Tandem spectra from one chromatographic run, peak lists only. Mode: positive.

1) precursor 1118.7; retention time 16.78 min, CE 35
(876.0, 100%)
(866.2, 32%)
(671.1, 76%)
(666.5, 70%)
(457.0, 75%)
(392.1, 47%)

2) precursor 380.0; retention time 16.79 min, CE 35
(311.9, 100%)

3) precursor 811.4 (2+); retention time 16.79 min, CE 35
(1222.6, 7%)
(1221.6, 7%)
(1165.6, 19%)
(1164.5, 17%)
(1066.5, 7%)
(1065.5, 8%)
(793.2, 8%)
(788.2, 25%)
(737.0, 100%)
(736.4, 48%)
(722.8, 20%)
(680.9, 12%)
(680.2, 61%)
(666.1, 15%)

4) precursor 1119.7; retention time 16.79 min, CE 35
(1012.1, 53%)
(967.8, 100%)
(411.0, 64%)

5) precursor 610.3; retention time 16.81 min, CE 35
(592.3, 4%)
(578.3, 9%)
(577.2, 23%)
(449.2, 23%)
(448.2, 99%)
(436.2, 12%)
(398.3, 27%)
(397.3, 100%)
(368.2, 11%)
(366.3, 4%)
(365.2, 11%)
(236.2, 8%)
(195.1, 15%)
(174.2, 3%)

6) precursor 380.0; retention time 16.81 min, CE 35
(312.0, 100%)
(311.4, 9%)

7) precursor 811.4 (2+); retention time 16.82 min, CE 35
(1222.6, 7%)
(1165.5, 13%)
(1164.5, 12%)
(1066.6, 6%)
(1065.4, 7%)
(793.5, 11%)
(789.0, 7%)
(788.1, 16%)
(737.4, 21%)
(736.7, 100%)
(722.7, 13%)
(681.0, 14%)
(680.1, 49%)
(666.1, 13%)

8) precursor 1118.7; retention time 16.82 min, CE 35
(1004.2, 48%)
(962.8, 33%)
(938.4, 31%)
(931.8, 49%)
(667.9, 100%)
(571.5, 40%)

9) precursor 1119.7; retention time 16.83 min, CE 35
(1086.5, 17%)
(1082.8, 34%)
(998.5, 19%)
(957.5, 30%)
(878.6, 100%)
(763.5, 21%)
(704.0, 16%)
(690.6, 19%)
(671.3, 47%)
(509.2, 22%)
(430.3, 25%)

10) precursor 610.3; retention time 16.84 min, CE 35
(592.4, 4%)
(578.3, 11%)
(577.3, 22%)
(449.2, 32%)
(448.2, 96%)
(437.2, 4%)
(436.1, 16%)
(398.3, 29%)
(397.3, 100%)
(368.2, 12%)
(366.3, 5%)
(365.3, 10%)
(236.2, 8%)
(195.1, 14%)

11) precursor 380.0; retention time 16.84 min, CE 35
(312.0, 100%)

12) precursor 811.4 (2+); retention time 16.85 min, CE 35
(1222.5, 6%)
(1165.5, 15%)
(1164.5, 11%)
(1066.5, 5%)
(802.0, 5%)
(794.1, 6%)
(793.2, 7%)
(788.5, 18%)
(737.4, 22%)
(736.7, 100%)
(722.8, 13%)
(681.0, 14%)
(680.1, 45%)
(666.6, 10%)

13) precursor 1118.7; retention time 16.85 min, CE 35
(1100.7, 16%)
(1097.9, 9%)
(1090.7, 100%)
(1038.4, 10%)
(987.9, 6%)
(873.4, 23%)
(503.6, 17%)

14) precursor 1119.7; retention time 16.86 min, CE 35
(1083.5, 34%)
(1059.6, 41%)
(1012.0, 27%)
(988.3, 100%)
(963.4, 55%)
(832.7, 18%)
(672.3, 12%)
(393.4, 20%)

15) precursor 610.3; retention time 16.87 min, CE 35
(592.3, 4%)
(578.3, 11%)
(577.3, 22%)
(449.3, 30%)
(448.2, 100%)
(437.2, 4%)
(436.1, 14%)
(398.3, 30%)
(397.3, 100%)
(368.3, 9%)
(366.3, 5%)
(365.3, 11%)
(236.2, 7%)
(195.1, 15%)

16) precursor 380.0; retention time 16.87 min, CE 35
(312.0, 100%)

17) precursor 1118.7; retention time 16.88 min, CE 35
(957.3, 33%)
(792.1, 27%)
(758.7, 100%)
(717.1, 49%)
(662.5, 29%)

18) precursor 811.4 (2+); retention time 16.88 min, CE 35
(1222.7, 5%)
(1221.7, 6%)
(1165.5, 12%)
(1164.5, 14%)
(1066.5, 5%)
(1065.4, 6%)
(793.2, 6%)
(788.2, 18%)
(737.5, 20%)
(736.6, 100%)
(722.7, 11%)
(681.1, 7%)
(680.1, 47%)
(666.1, 12%)

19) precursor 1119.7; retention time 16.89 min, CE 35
(1101.1, 58%)
(1091.9, 52%)
(1057.2, 35%)
(1054.7, 42%)
(957.1, 30%)
(910.5, 32%)
(648.1, 16%)
(641.6, 100%)
(505.2, 19%)

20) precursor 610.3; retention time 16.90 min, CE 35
(592.4, 3%)
(578.3, 9%)
(577.4, 23%)
(449.2, 25%)
(448.2, 100%)
(436.1, 13%)
(398.2, 31%)
(397.2, 90%)
(369.3, 3%)
(368.2, 11%)
(366.2, 5%)
(365.3, 13%)
(236.2, 7%)
(195.1, 14%)

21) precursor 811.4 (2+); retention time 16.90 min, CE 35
(1166.6, 6%)
(1165.5, 13%)
(1164.5, 13%)
(1066.5, 5%)
(1065.5, 6%)
(793.3, 9%)
(789.0, 6%)
(788.2, 18%)
(737.5, 17%)
(736.7, 100%)
(722.7, 14%)
(681.0, 12%)
(680.1, 41%)
(666.2, 13%)

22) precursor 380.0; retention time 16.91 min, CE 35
(311.9, 100%)

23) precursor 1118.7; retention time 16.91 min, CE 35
(1095.7, 100%)
(955.3, 20%)
(842.8, 10%)
(666.5, 10%)

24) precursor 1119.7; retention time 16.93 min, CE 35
(1004.6, 26%)
(948.1, 32%)
(870.4, 69%)
(799.7, 100%)
(722.6, 49%)
(486.1, 40%)

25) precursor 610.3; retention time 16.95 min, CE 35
(592.3, 4%)
(578.3, 9%)
(577.2, 23%)
(449.2, 25%)
(448.2, 99%)
(437.1, 3%)
(436.1, 14%)
(398.3, 23%)
(397.3, 100%)
(368.2, 13%)
(366.3, 5%)
(365.3, 12%)
(236.2, 8%)
(195.1, 14%)

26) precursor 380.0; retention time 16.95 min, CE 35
(312.0, 100%)

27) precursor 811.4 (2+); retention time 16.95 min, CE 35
(1222.6, 10%)
(1221.5, 10%)
(1165.5, 21%)
(1164.5, 21%)
(1065.5, 9%)
(801.7, 10%)
(789.0, 10%)
(788.1, 28%)
(737.0, 100%)
(736.3, 83%)
(722.7, 16%)
(680.9, 14%)
(680.1, 74%)
(666.1, 22%)

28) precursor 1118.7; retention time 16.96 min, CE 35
(1094.2, 100%)
(1092.0, 5%)
(1076.2, 29%)
(1038.4, 10%)
(816.5, 16%)
(691.0, 31%)

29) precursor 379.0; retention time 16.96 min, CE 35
(311.0, 100%)
(310.0, 35%)

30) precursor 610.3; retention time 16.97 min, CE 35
(592.3, 4%)
(578.3, 10%)
(577.3, 20%)
(449.2, 29%)
(448.2, 100%)
(437.3, 4%)
(436.1, 13%)
(398.2, 33%)
(397.2, 96%)
(368.2, 10%)
(366.2, 6%)
(365.2, 11%)
(236.2, 7%)
(195.1, 15%)

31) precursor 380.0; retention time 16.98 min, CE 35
(311.9, 100%)

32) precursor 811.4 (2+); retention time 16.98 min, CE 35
(1222.5, 6%)
(1165.6, 11%)
(1164.5, 13%)
(1066.5, 6%)
(1065.5, 6%)
(793.2, 9%)
(788.8, 8%)
(788.0, 12%)
(737.5, 17%)
(736.7, 100%)
(722.7, 13%)
(681.0, 10%)
(680.1, 47%)
(666.3, 12%)

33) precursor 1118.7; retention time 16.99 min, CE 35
(1068.7, 87%)
(941.8, 25%)
(711.4, 77%)
(546.1, 100%)
(514.4, 38%)

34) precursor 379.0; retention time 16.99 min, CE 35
(311.0, 100%)
(310.0, 43%)

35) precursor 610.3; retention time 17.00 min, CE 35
(578.3, 10%)
(577.2, 23%)
(449.3, 26%)
(448.2, 100%)
(437.2, 4%)
(436.1, 16%)
(434.3, 4%)
(398.3, 28%)
(397.2, 96%)
(368.2, 11%)
(366.2, 5%)
(365.2, 10%)
(236.2, 7%)
(195.2, 14%)

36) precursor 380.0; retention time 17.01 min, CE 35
(311.9, 100%)

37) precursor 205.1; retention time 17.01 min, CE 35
(188.1, 100%)

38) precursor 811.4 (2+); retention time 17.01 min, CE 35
(1222.6, 5%)
(1165.5, 12%)
(1164.6, 12%)
(1066.6, 5%)
(1065.5, 7%)
(994.4, 5%)
(788.2, 18%)
(737.5, 21%)
(736.6, 100%)
(722.7, 13%)
(681.1, 12%)
(680.1, 48%)
(666.5, 9%)
(665.8, 6%)

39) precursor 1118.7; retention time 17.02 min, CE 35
(971.7, 100%)

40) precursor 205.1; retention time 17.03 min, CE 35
(188.1, 100%)

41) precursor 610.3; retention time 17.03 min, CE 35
(592.2, 4%)
(578.3, 8%)
(577.3, 21%)
(449.2, 21%)
(448.2, 100%)
(437.3, 4%)
(436.2, 13%)
(398.2, 25%)
(397.2, 92%)
(368.2, 10%)
(366.2, 6%)
(365.2, 11%)
(236.1, 7%)
(195.1, 14%)

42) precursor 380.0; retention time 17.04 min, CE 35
(311.9, 100%)

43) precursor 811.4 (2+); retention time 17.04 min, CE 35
(1222.5, 7%)
(1165.6, 15%)
(1164.6, 14%)
(1066.6, 7%)
(802.2, 7%)
(793.2, 8%)
(788.5, 21%)
(737.1, 100%)
(736.3, 34%)
(728.1, 6%)
(722.8, 15%)
(680.5, 37%)
(679.8, 23%)
(666.3, 11%)

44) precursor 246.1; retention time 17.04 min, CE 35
(229.1, 17%)
(228.0, 69%)
(218.1, 31%)
(217.3, 25%)
(216.1, 13%)
(214.1, 9%)
(210.0, 9%)
(204.8, 41%)
(203.9, 100%)
(202.1, 8%)
(200.1, 73%)
(190.1, 10%)
(177.0, 12%)
(171.1, 22%)

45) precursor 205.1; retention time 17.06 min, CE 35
(188.1, 100%)

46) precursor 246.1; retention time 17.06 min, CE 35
(237.1, 15%)
(229.2, 13%)
(227.9, 35%)
(218.0, 30%)
(217.2, 16%)
(209.4, 12%)
(205.1, 49%)
(204.0, 100%)
(203.0, 12%)
(200.1, 93%)
(189.9, 9%)
(186.0, 10%)
(182.0, 11%)
(176.0, 13%)

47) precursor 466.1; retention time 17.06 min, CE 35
(454.3, 5%)
(448.7, 16%)
(447.4, 4%)
(434.1, 12%)
(424.8, 9%)
(389.9, 9%)
(369.0, 100%)
(368.1, 7%)
(340.5, 5%)
(319.1, 8%)
(303.4, 9%)
(246.2, 5%)
(235.3, 4%)
(207.1, 15%)

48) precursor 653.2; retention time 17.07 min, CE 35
(635.4, 12%)
(625.4, 9%)
(607.3, 100%)
(572.7, 49%)
(473.2, 6%)
(448.8, 5%)
(447.1, 5%)
(414.9, 7%)
(393.2, 10%)
(381.3, 8%)
(369.2, 8%)
(303.1, 9%)
(231.4, 7%)
(205.1, 5%)

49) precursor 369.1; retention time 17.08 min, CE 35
(207.1, 100%)
(174.1, 3%)
(162.2, 2%)
(130.1, 4%)

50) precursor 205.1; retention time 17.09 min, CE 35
(188.1, 100%)

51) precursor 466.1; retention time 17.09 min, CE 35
(457.9, 4%)
(449.2, 5%)
(448.5, 20%)
(434.3, 14%)
(426.2, 4%)
(385.3, 5%)
(380.2, 4%)
(377.1, 3%)
(369.5, 4%)
(368.7, 100%)
(262.4, 6%)
(261.1, 4%)
(223.6, 3%)
(207.2, 27%)

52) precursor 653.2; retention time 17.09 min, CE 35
(625.4, 3%)
(617.6, 3%)
(607.4, 100%)
(583.2, 4%)
(572.6, 17%)
(569.5, 6%)
(518.1, 3%)
(473.0, 3%)
(448.9, 3%)
(423.3, 4%)
(408.2, 9%)
(393.2, 3%)
(369.0, 10%)
(328.4, 16%)

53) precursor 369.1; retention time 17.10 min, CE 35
(207.1, 100%)
(174.2, 2%)
(130.2, 5%)

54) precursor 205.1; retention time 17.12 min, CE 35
(188.1, 100%)

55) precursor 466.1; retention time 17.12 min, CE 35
(456.9, 4%)
(455.8, 5%)
(449.3, 4%)
(448.5, 14%)
(434.1, 4%)
(421.5, 3%)
(419.6, 5%)
(390.1, 7%)
(385.6, 4%)
(369.0, 100%)
(368.2, 7%)
(303.5, 7%)
(224.1, 3%)
(207.1, 7%)

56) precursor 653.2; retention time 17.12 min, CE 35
(635.4, 14%)
(625.4, 7%)
(607.3, 100%)
(598.1, 15%)
(572.8, 25%)
(550.7, 8%)
(486.9, 7%)
(439.3, 5%)
(431.3, 6%)
(413.3, 4%)
(368.8, 12%)
(310.1, 6%)
(246.2, 4%)
(207.3, 10%)

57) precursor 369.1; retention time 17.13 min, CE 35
(207.1, 100%)
(174.2, 3%)
(130.1, 4%)

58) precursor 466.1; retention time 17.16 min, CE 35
(449.0, 13%)
(448.2, 12%)
(434.0, 5%)
(369.0, 100%)
(368.2, 11%)
(346.3, 2%)
(308.1, 2%)
(303.7, 7%)
(223.9, 3%)
(207.1, 18%)

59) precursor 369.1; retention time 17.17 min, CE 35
(207.1, 100%)
(174.1, 3%)
(130.1, 4%)

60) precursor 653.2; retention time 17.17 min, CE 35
(636.3, 45%)
(634.0, 15%)
(625.9, 27%)
(620.3, 27%)
(607.3, 100%)
(575.3, 18%)
(572.9, 41%)
(498.6, 17%)
(447.2, 28%)
(360.3, 18%)
(359.4, 16%)
(332.2, 20%)
(303.1, 10%)
(300.9, 13%)

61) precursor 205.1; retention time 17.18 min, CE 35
(188.1, 100%)

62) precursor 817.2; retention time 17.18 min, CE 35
(800.3, 40%)
(798.6, 31%)
(795.5, 30%)
(788.5, 40%)
(743.6, 100%)
(694.7, 25%)
(686.8, 42%)
(686.0, 27%)
(649.0, 30%)
(478.4, 44%)
(467.2, 40%)
(439.7, 34%)
(367.1, 29%)
(358.4, 24%)

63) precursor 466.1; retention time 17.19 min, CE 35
(457.5, 3%)
(449.0, 10%)
(448.0, 7%)
(434.1, 4%)
(390.0, 7%)
(368.9, 100%)
(368.3, 8%)
(359.2, 3%)
(345.0, 4%)
(303.3, 5%)
(224.0, 3%)
(223.4, 2%)
(207.2, 15%)

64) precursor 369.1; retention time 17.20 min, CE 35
(207.1, 100%)
(174.1, 2%)
(130.1, 4%)

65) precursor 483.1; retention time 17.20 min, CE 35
(465.4, 100%)
(441.2, 53%)
(428.3, 35%)
(427.5, 60%)
(363.3, 15%)
(323.0, 9%)
(321.1, 27%)
(318.4, 71%)
(292.2, 46%)
(288.1, 46%)
(282.7, 15%)
(271.2, 10%)
(239.3, 53%)
(196.3, 15%)

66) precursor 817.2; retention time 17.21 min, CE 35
(802.6, 32%)
(796.3, 24%)
(743.5, 83%)
(734.9, 14%)
(729.4, 98%)
(705.2, 59%)
(697.2, 17%)
(686.7, 100%)
(680.5, 15%)
(667.8, 50%)
(636.2, 40%)
(468.3, 17%)
(393.2, 14%)
(324.3, 18%)

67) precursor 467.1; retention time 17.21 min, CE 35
(457.7, 17%)
(450.1, 42%)
(449.2, 17%)
(444.3, 21%)
(434.4, 10%)
(378.1, 32%)
(369.9, 100%)
(369.2, 58%)
(321.3, 10%)
(289.2, 9%)
(249.2, 26%)
(223.8, 21%)
(219.2, 15%)
(207.1, 13%)

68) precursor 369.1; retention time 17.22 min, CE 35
(207.0, 100%)
(174.2, 3%)
(130.1, 4%)

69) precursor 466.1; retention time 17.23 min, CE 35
(449.0, 10%)
(448.4, 9%)
(390.1, 3%)
(369.0, 100%)
(368.4, 11%)
(345.0, 4%)
(303.7, 5%)
(223.5, 4%)
(207.2, 21%)

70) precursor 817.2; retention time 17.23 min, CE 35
(795.5, 57%)
(794.7, 65%)
(780.2, 20%)
(771.4, 20%)
(746.5, 80%)
(743.5, 100%)
(739.0, 58%)
(728.6, 63%)
(686.9, 54%)
(671.9, 61%)
(470.3, 23%)
(336.0, 45%)
(285.2, 23%)
(281.6, 20%)

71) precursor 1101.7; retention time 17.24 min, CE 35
(1083.6, 29%)
(1043.4, 22%)
(988.5, 6%)
(970.4, 7%)
(892.3, 5%)
(891.5, 8%)
(665.2, 100%)
(647.3, 27%)
(632.2, 5%)
(607.3, 10%)
(504.1, 4%)
(486.3, 8%)
(485.3, 19%)
(339.1, 6%)

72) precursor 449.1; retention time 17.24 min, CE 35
(431.3, 28%)
(430.6, 12%)
(415.8, 22%)
(393.6, 14%)
(369.0, 94%)
(340.3, 7%)
(320.0, 10%)
(302.1, 11%)
(287.2, 17%)
(270.2, 12%)
(207.2, 100%)
(195.2, 16%)
(174.0, 9%)
(162.1, 10%)

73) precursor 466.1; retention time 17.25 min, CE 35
(448.9, 14%)
(448.2, 28%)
(431.3, 6%)
(390.1, 6%)
(369.0, 100%)
(368.3, 29%)
(345.0, 12%)
(327.0, 3%)
(304.5, 4%)
(303.6, 7%)
(223.9, 6%)
(207.2, 17%)

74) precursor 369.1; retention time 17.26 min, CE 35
(207.0, 100%)
(174.1, 3%)
(130.1, 5%)

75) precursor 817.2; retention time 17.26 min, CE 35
(801.0, 35%)
(795.0, 39%)
(743.3, 100%)
(738.9, 44%)
(734.7, 46%)
(722.1, 27%)
(720.6, 42%)
(687.0, 87%)
(673.2, 52%)
(654.4, 39%)
(604.9, 60%)
(590.1, 24%)
(583.8, 39%)
(467.4, 42%)

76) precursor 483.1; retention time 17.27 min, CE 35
(465.2, 100%)
(459.6, 24%)
(438.1, 50%)
(419.2, 36%)
(410.8, 23%)
(407.4, 12%)
(397.4, 40%)
(388.7, 12%)
(362.2, 13%)
(321.1, 29%)
(317.7, 11%)
(310.1, 21%)
(210.8, 15%)
(195.3, 11%)

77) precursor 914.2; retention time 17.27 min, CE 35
(868.2, 86%)
(767.5, 22%)
(752.1, 55%)
(686.6, 54%)
(392.3, 100%)

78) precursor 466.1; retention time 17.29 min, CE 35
(449.1, 5%)
(448.3, 16%)
(390.1, 3%)
(368.9, 100%)
(345.0, 10%)
(303.7, 4%)
(207.1, 17%)

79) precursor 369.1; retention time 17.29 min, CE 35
(207.1, 100%)
(174.1, 2%)
(130.1, 5%)

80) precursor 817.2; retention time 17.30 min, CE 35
(817.4, 75%)
(791.4, 40%)
(785.8, 49%)
(772.4, 83%)
(767.3, 65%)
(728.3, 80%)
(687.4, 100%)
(663.8, 56%)
(656.7, 44%)
(624.6, 50%)
(593.3, 59%)
(590.5, 80%)
(440.2, 34%)
(291.9, 34%)

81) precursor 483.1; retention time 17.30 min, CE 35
(465.8, 45%)
(465.0, 100%)
(464.1, 17%)
(442.2, 18%)
(419.3, 12%)
(404.9, 10%)
(399.3, 17%)
(364.4, 12%)
(334.5, 14%)
(321.4, 14%)
(318.3, 13%)
(304.3, 23%)
(279.9, 13%)
(227.2, 13%)

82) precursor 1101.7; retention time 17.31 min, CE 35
(1083.6, 27%)
(1043.5, 18%)
(970.5, 4%)
(892.3, 4%)
(891.3, 7%)
(665.4, 100%)
(647.3, 31%)
(632.4, 3%)
(607.4, 9%)
(504.2, 3%)
(486.2, 7%)
(485.3, 16%)
(391.3, 4%)
(339.2, 2%)

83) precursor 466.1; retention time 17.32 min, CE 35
(449.1, 8%)
(448.3, 17%)
(402.3, 2%)
(390.2, 2%)
(368.8, 100%)
(345.1, 26%)
(327.2, 4%)
(207.1, 7%)

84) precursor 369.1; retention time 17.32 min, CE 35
(207.1, 100%)
(174.2, 3%)
(130.2, 5%)

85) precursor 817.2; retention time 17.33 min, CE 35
(799.8, 9%)
(751.9, 11%)
(743.4, 100%)
(687.3, 13%)
(686.7, 56%)
(683.9, 13%)
(680.2, 13%)
(637.1, 13%)
(555.4, 10%)
(538.3, 10%)
(474.9, 12%)
(466.3, 17%)
(439.8, 12%)
(365.0, 11%)

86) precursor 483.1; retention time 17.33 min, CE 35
(474.3, 7%)
(466.0, 50%)
(465.3, 100%)
(453.0, 24%)
(436.9, 17%)
(419.1, 10%)
(381.5, 14%)
(336.1, 12%)
(321.2, 18%)
(304.2, 5%)
(288.0, 8%)
(284.2, 8%)
(262.5, 9%)
(207.1, 18%)

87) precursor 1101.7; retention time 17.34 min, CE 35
(1083.6, 30%)
(1043.5, 21%)
(988.4, 5%)
(970.6, 7%)
(892.4, 7%)
(891.4, 8%)
(665.3, 100%)
(647.3, 32%)
(607.4, 11%)
(504.4, 6%)
(486.3, 11%)
(485.3, 21%)
(391.2, 4%)
(339.2, 6%)

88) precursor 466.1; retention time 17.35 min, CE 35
(458.4, 9%)
(457.5, 7%)
(449.0, 7%)
(448.3, 20%)
(435.7, 3%)
(369.0, 57%)
(368.2, 10%)
(357.8, 3%)
(345.1, 100%)
(327.1, 9%)
(303.7, 12%)
(253.2, 3%)
(223.8, 3%)
(207.2, 11%)

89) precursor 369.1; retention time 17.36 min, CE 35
(207.1, 100%)
(174.1, 2%)
(130.1, 4%)

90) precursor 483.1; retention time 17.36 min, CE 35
(473.9, 8%)
(472.3, 22%)
(466.9, 22%)
(465.4, 100%)
(437.2, 10%)
(421.7, 16%)
(401.6, 19%)
(386.5, 9%)
(378.4, 15%)
(350.9, 12%)
(349.0, 12%)
(310.2, 9%)
(290.3, 8%)
(254.5, 10%)

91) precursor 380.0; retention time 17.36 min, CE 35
(312.0, 100%)
(311.4, 12%)

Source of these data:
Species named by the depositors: Brassica oleracea var. capitata
Acquired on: LTQ-FT (Thermo Fisher Scientific)
Run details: cultivar: YR Seisyun; tissue: leaf; treatment: 0t compost; organism: Brassica oleracea var. capitata
Dataset: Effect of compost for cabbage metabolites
